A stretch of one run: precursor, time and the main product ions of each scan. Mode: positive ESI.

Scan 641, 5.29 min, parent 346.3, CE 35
300.3|47
248.0|191
235.3|1000
112.1|819

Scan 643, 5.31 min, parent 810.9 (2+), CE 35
1222.6|61
1221.6|96
1165.7|111
1164.6|164
1066.5|59
1065.4|56
994.5|53
793.1|80
788.1|139
737.6|194
736.6|1000
727.8|87
722.6|194
681.5|54
680.5|355
679.8|266
666.2|176

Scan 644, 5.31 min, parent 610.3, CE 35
578.4|67
577.3|258
510.9|68
449.4|210
448.3|913
436.3|118
398.3|223
397.3|1000
368.3|77
365.2|129
236.3|87
195.1|136

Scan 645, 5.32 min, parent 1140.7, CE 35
1123.8|82
1122.6|270
1121.6|418
1084.8|70
1083.7|242
1082.7|570
1081.7|1000
1053.7|45

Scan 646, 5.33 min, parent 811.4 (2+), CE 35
1222.5|50
1221.5|71
1166.7|51
1165.6|89
1164.5|218
1066.6|52
1065.6|89
995.6|42
994.6|51
789.0|68
788.1|200
737.7|267
736.6|1000
722.8|140
680.9|121
680.1|605
666.8|67
666.0|175

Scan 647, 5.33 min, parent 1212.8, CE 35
1139.2|58
1102.3|281
1101.3|1000
1043.3|57
966.7|104
869.5|132
665.4|129

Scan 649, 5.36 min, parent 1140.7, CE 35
1123.6|78
1122.7|241
1121.7|357
1084.7|54
1083.6|240
1082.6|522
1081.6|1000

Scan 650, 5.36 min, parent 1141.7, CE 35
1123.7|81
1122.7|250
1121.7|349
1084.7|72
1083.7|272
1082.7|543
1081.7|1000
1010.7|42

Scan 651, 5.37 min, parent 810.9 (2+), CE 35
1222.7|67
1221.7|81
1165.5|111
1164.5|175
1065.5|102
994.6|67
793.4|70
788.9|65
788.1|185
737.5|210
736.7|1000
728.4|77
726.6|107
722.8|104
681.0|159
680.1|431
667.0|60
666.1|182

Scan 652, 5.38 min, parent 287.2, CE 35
270.2|53
245.0|450
244.1|107
241.9|108
224.8|85
223.7|119
213.0|862
198.7|58
188.0|187
187.0|84
186.0|73
177.2|203
176.1|961
175.0|1000
174.4|110
147.1|60
122.9|67
111.2|87

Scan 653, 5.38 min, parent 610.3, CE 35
592.3|45
578.4|55
577.4|204
564.8|57
562.8|69
526.5|60
449.3|229
448.3|869
436.2|137
398.4|264
397.2|1000
368.4|97
365.3|125
236.3|83
195.1|168

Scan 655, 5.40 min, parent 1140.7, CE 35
1123.7|99
1122.7|231
1121.7|374
1084.7|51
1083.7|193
1082.7|548
1081.7|1000
1010.6|45

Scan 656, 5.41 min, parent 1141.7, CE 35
1123.7|106
1122.7|232
1121.7|347
1084.7|66
1083.7|237
1082.7|651
1081.6|1000
1010.6|43

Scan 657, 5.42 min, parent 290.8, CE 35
206.9|1000

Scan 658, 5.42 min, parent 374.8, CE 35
308.0|578
290.8|1000

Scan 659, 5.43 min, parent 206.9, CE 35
123.0|1000

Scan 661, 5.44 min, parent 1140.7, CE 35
1123.7|78
1122.7|257
1121.6|384
1084.7|73
1083.6|275
1082.7|559
1081.7|1000
1053.8|57
1010.6|42

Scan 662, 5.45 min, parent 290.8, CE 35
206.9|1000

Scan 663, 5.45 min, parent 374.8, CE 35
308.1|215
290.8|1000

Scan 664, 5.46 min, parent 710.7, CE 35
626.4|277
542.5|1000
458.5|286
290.8|105

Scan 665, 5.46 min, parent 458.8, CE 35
374.6|249
290.8|1000
206.9|150

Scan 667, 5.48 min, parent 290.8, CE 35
206.9|1000

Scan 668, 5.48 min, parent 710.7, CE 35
650.6|55
626.4|236
625.8|52
604.5|154
603.9|40
544.7|79
543.4|44
542.5|1000
458.6|315
290.8|111

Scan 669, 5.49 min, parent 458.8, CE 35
374.6|241
290.8|1000
206.9|157

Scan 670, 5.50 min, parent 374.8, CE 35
315.0|51
308.0|150
290.8|1000

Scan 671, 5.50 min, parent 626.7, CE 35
542.5|1000
520.6|87
460.8|44
458.6|213
290.9|40

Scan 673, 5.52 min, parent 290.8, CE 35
206.9|1000

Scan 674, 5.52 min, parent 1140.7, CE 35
1123.7|91
1122.7|224
1121.7|390
1084.8|50
1083.7|240
1082.7|570
1081.6|1000
1053.5|42
1010.5|68

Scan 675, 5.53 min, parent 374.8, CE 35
315.0|54
308.0|129
290.8|1000

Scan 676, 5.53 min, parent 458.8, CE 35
374.7|273
290.8|1000
206.9|169

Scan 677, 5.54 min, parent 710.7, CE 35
650.7|74
626.6|211
625.9|110
604.5|179
544.6|134
543.6|42
542.5|1000
458.6|273
290.8|102

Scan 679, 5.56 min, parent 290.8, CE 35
206.9|1000

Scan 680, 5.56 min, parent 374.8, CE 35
308.1|52
290.9|1000

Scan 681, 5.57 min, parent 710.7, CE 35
626.4|256
604.4|121
544.5|64
542.5|1000
458.6|256
290.9|92

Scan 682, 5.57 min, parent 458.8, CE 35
374.7|275
290.8|1000
206.9|158

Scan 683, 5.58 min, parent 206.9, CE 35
122.9|1000

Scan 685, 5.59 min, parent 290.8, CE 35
206.9|1000

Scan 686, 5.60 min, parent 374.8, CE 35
308.0|72
290.8|1000

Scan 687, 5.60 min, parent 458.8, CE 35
374.6|241
290.8|1000
206.9|156

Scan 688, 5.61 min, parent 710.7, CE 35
662.5|40
626.5|180
625.9|51
624.6|67
542.5|1000
458.5|314
290.8|97

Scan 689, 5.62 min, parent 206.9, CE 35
122.9|1000

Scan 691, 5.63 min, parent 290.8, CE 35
206.9|1000

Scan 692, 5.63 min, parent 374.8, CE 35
308.0|43
290.8|1000

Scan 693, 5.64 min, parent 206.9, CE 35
122.9|1000

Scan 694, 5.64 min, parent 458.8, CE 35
374.7|234
290.8|1000
206.9|146

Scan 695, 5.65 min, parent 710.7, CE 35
664.6|80
662.4|138
626.4|268
624.5|175
542.5|1000
540.4|43
458.5|220
290.9|110

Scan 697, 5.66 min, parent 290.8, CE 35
206.8|1000

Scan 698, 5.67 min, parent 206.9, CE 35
123.0|1000

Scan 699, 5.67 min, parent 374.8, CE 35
308.0|50
290.8|1000

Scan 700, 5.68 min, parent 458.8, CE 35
374.6|242
290.8|1000
207.0|158

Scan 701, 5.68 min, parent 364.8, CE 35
280.9|1000

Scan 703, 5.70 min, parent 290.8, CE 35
206.9|1000

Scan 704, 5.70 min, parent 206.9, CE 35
122.9|1000

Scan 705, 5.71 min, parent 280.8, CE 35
196.9|871
113.0|1000

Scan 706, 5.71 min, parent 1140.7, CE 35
1123.7|103
1122.7|249
1121.6|395
1084.6|57
1083.7|227
1082.7|547
1081.7|1000
1010.6|52

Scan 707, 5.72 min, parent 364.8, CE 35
280.8|1000

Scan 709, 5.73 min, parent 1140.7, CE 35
1123.7|87
1122.7|240
1121.7|393
1084.7|60
1083.6|246
1082.7|563
1081.7|1000
1010.6|42

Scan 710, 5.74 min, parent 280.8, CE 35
206.9|93
204.9|125
196.9|899
123.0|42
113.0|1000

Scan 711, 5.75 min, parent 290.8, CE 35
254.2|61
253.2|147
252.1|85
231.0|453
206.9|1000

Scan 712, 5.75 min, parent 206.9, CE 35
162.9|50
151.1|40
130.2|51
122.9|1000

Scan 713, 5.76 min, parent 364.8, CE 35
330.1|48
329.0|211
328.0|96
327.1|485
326.1|112
325.0|207
292.0|1000
280.9|367
251.2|369
232.0|263
223.0|49
214.2|45
213.2|228
211.1|99
210.1|46
209.1|332
193.1|54
188.9|436

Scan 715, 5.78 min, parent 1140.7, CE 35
1123.7|92
1122.6|253
1121.7|368
1084.7|56
1083.7|222
1082.7|543
1081.6|1000
1053.7|56
1010.7|48

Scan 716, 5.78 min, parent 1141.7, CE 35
1123.7|92
1122.6|244
1121.7|400
1084.8|80
1083.7|272
1082.7|608
1081.6|1000
1010.6|42

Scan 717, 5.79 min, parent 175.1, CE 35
159.1|146
158.1|1000
157.2|491
141.0|81
140.1|270
130.1|245
116.1|362
112.1|65
70.1|58
60.1|286

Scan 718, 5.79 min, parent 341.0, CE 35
209.0|1000

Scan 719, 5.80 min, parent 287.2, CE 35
270.4|46
269.0|83
252.1|74
251.1|489
250.0|1000
249.4|106
248.0|978
213.1|95
212.1|129
211.1|224
210.0|85
209.1|130
198.3|248
189.0|218
185.3|91
175.0|178
155.8|121
147.2|52

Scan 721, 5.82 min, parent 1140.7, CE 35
1123.7|78
1122.6|195
1121.7|344
1084.7|59
1083.6|199
1082.7|516
1081.7|1000

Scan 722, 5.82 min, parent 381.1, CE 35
314.0|99
313.0|144
311.9|1000
247.9|242
209.1|74

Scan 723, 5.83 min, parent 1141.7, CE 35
1123.7|103
1122.7|223
1121.7|403
1084.7|63
1083.7|276
1082.6|574
1081.6|1000
1053.6|41

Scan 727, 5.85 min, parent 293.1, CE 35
147.1|1000

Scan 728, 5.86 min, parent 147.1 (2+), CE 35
131.1|51
130.1|1000

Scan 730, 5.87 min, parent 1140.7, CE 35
1123.7|58
1122.7|194
1121.6|405
1084.7|77
1083.7|262
1082.7|542
1081.6|1000
1010.5|42

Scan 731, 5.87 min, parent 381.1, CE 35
314.1|95
313.0|147
311.9|1000

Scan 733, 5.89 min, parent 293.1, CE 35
147.1|1000

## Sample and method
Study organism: Solanum melongena
Instrument: LTQ-FT (Thermo Fisher Scientific)
This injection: tissue: peel of fruit; cultivar: Senryounigou; organism: Solanum melongena
Title: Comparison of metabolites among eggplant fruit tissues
